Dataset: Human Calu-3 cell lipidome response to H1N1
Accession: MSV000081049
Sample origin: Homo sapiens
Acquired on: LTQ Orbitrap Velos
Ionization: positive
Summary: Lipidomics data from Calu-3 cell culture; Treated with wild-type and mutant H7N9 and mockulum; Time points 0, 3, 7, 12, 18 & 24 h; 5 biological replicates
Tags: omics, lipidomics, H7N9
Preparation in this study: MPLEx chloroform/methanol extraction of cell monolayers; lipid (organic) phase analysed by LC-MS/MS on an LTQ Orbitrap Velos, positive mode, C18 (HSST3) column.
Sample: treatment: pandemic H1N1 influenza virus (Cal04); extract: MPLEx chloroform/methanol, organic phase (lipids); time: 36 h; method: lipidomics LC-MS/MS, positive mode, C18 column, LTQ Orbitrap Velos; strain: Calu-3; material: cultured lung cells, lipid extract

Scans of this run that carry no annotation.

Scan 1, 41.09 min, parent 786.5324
# MZ  relative abundance [%]
184.099  37
367.284  18
498.305  32
522.449  28
532.513  28
536.257  24
690.571  10
701.349  20
726.503  8
727.585  100
729.150  29
743.442  26
768.418  70
769.101  10

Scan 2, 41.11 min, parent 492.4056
# MZ  relative abundance [%]
155.001  25
211.214  28
256.159  33
327.270  9
351.001  16
447.422  25
474.527  100

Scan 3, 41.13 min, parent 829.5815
# MZ  relative abundance [%]
184.073  100
185.076  10
193.195  5
197.151  5
200.193  4
219.174  51
253.770  4
254.245  5
283.896  5
349.654  4
373.002  5
468.491  5
511.181  5
514.934  4

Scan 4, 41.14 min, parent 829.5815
# MZ  relative abundance [%]
350.681  9
366.081  23
545.409  41
557.574  17
566.935  12
612.322  100
628.216  41
646.424  13
679.386  11
689.638  17
712.496  16
769.275  18
811.446  18
818.101  18

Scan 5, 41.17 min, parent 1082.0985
# MZ  relative abundance [%]
573.349  16
600.844  8
803.636  10
927.663  13
935.474  20
997.544  40
1009.321  5
1040.463  21
1046.758  26
1065.098  100
1066.634  41

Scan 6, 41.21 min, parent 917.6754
# MZ  relative abundance [%]
405.257  7
469.354  40
470.382  100
471.348  52
635.598  8
713.147  9
755.604  8
830.717  7
857.737  12
879.528  11
881.538  47
899.481  19
900.602  13
917.683  62

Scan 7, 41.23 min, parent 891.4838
# MZ  relative abundance [%]
107.967  4
152.006  18
219.174  16
235.923  2
241.155  13
286.989  7
370.173  49
588.340  24
672.243  3
673.256  9
674.254  5
806.505  100

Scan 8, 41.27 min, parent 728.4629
# MZ  relative abundance [%]
183.982  100
381.363  4
390.181  7
510.223  4
511.275  6
556.431  3
630.464  5
667.557  3
668.433  9
669.588  15
687.439  3
699.467  4
710.605  8
711.380  8

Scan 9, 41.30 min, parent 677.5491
# MZ  relative abundance [%]
125.000  2
184.073  100
185.077  28
186.077  13

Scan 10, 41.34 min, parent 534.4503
# MZ  relative abundance [%]
195.076  22
240.278  35
292.078  16
332.115  37
340.266  30
343.852  51
367.218  24
370.377  79
385.335  17
389.292  75
444.359  80
492.163  27
516.609  100

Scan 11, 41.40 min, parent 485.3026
# MZ  relative abundance [%]
228.163  33
262.216  20
265.262  54
281.236  80
309.171  29
371.142  47
387.414  28
397.345  38
407.395  32
414.962  25
456.517  35
467.207  25
468.676  92
476.376  100

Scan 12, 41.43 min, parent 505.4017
# MZ  relative abundance [%]
211.161  7
283.341  11
313.074  8
313.747  14
425.368  19
445.408  3
447.271  8
455.459  12
463.248  8
487.566  30
488.730  55
497.040  100

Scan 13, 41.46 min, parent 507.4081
# MZ  relative abundance [%]
211.179  18
225.071  18
253.121  26
268.980  17
273.312  12
283.833  18
388.129  31
395.374  28
445.231  20
468.285  19
477.367  13
489.577  100
490.332  31
498.228  17

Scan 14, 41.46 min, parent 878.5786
# MZ  relative abundance [%]
128.150  6
143.174  6
146.982  6
184.073  100
261.829  6
286.990  42
288.743  6
397.164  7
477.575  6
614.231  6
731.871  7
766.694  6
793.493  58
819.622  8

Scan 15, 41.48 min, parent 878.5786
# MZ  relative abundance [%]
286.983  17
499.319  11
583.137  17
660.508  15
695.506  13
732.609  12
773.578  18
791.721  14
793.524  100
795.130  11
815.533  11
819.742  89
860.523  25
861.643  28

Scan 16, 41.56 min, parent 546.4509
# MZ  relative abundance [%]
300.011  5
335.253  5
345.213  7
346.211  11
406.227  9
447.453  17
488.566  4
505.255  6
514.468  7
528.506  28
529.436  100
530.239  4
537.595  8
546.448  77

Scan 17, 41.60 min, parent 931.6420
# MZ  relative abundance [%]
169.797  5
190.209  5
191.831  5
227.004  5
242.232  5
286.990  100
287.993  17
288.995  15
374.454  7
434.101  5
542.441  6
618.759  5
671.436  9
896.417  6

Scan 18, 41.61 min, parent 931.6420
# MZ  relative abundance [%]
286.997  97
287.920  19
289.009  14
658.794  14
670.555  12
671.600  70
809.574  19
844.885  15
846.679  23
871.584  14
875.253  12
899.609  16
913.725  17
931.655  100

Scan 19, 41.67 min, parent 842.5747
# MZ  relative abundance [%]
101.049  4
184.041  4
184.073  61
198.974  12
223.762  4
233.816  4
241.194  4
250.252  10
262.252  100
280.262  13
500.482  8
523.550  4
641.981  4
741.634  4

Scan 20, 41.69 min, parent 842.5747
# MZ  relative abundance [%]
199.015  52
461.308  16
500.485  100
505.245  15
518.554  65
519.247  23
585.258  22
680.747  54
755.731  31
783.772  19
807.388  27
824.364  28
825.372  33
833.562  25

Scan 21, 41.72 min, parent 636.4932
# MZ  relative abundance [%]
184.053  94
198.083  3
285.292  3
320.146  5
551.662  5
559.520  3
577.291  3
580.234  6
581.332  100
582.020  4
594.997  3
618.599  4
619.516  14
628.959  6

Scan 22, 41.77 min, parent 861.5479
# MZ  relative abundance [%]
505.210  51
545.231  35
597.143  68
653.534  25
682.957  99
707.383  32
711.636  58
735.712  66
799.729  33
802.942  100
827.400  64
844.131  37
844.780  32
857.550  62

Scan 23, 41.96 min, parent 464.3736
# MZ  relative abundance [%]
171.089  22
184.137  18
251.124  11
274.178  19
277.260  14
310.195  14
387.257  18
428.373  21
429.415  22
437.303  11
446.382  100
447.381  12
456.961  17
461.300  17

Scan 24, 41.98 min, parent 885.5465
# MZ  relative abundance [%]
184.073  52
185.077  4
265.009  3
283.018  100
284.022  31
285.023  21
339.286  4
498.379  2
601.518  4
602.523  7
603.524  20
624.503  3
625.512  14

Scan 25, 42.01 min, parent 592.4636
# MZ  relative abundance [%]
104.107  100
125.000  4
184.073  20
592.468  28

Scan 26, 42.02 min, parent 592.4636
# MZ  relative abundance [%]
149.193  21
184.087  18
252.276  23
253.225  49
291.267  19
324.988  34
506.281  28
515.588  31
517.490  18
532.486  57
556.839  16
574.234  72
575.261  100
590.497  38

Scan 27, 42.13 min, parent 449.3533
# MZ  relative abundance [%]
141.040  54
142.137  56
289.040  35
290.155  57
291.158  100
308.081  20
309.218  20
389.391  3
390.296  2
391.348  2

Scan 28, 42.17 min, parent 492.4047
# MZ  relative abundance [%]
295.293  43
299.844  45
336.082  39
408.929  98
432.388  100
449.135  37
481.105  35

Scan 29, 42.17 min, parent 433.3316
# MZ  relative abundance [%]
98.984  100
149.023  7
208.953  21
210.950  27
212.947  3
313.273  3
320.919  5
322.915  2

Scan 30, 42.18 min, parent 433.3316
# MZ  relative abundance [%]
99.006  10
190.115  9
209.182  9
213.114  9
318.977  42
320.996  100
322.979  49
324.692  11
344.065  15
349.424  28
373.281  17
381.434  33
389.156  9
415.794  33
